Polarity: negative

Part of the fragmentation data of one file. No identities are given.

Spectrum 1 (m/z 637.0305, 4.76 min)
# ++++ [60-100%]
637.031
# ++ [5-25%]
79.957 479.027
# + [0-5%]
80.965 202.079 480.034

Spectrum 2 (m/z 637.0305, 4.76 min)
# ++++ [60-100%]
637.031
# ++ [5-25%]
79.957 202.079 479.026
# + [0-5%]
80.965 480.034

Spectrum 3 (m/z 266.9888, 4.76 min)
# ++++ [60-100%]
266.989
# +++ [25-60%]
108.022

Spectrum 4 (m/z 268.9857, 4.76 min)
# ++++ [60-100%]
266.989
# +++ [25-60%]
268.986

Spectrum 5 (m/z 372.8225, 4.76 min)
# ++++ [60-100%]
126.905 372.823
# ++ [5-25%]
202.079

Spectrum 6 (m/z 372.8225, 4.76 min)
# ++++ [60-100%]
126.905 372.823

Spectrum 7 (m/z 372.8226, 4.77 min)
# ++++ [60-100%]
372.823
# ++ [5-25%]
126.905
# + [0-5%]
202.079

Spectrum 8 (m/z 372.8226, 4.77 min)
# ++++ [60-100%]
372.823
# ++ [5-25%]
126.905 202.079

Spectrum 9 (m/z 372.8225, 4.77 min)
# ++++ [60-100%]
372.823
# +++ [25-60%]
266.989
# ++ [5-25%]
267.992 268.986
# + [0-5%]
269.989

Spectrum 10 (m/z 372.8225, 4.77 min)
# ++++ [60-100%]
372.823
# ++ [5-25%]
126.905

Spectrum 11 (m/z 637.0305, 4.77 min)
# ++++ [60-100%]
637.030
# ++ [5-25%]
79.957 479.026
# + [0-5%]
80.965 202.079 480.033

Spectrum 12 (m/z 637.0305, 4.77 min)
# ++++ [60-100%]
637.031
# ++ [5-25%]
79.957 80.965 479.027
# + [0-5%]
202.079
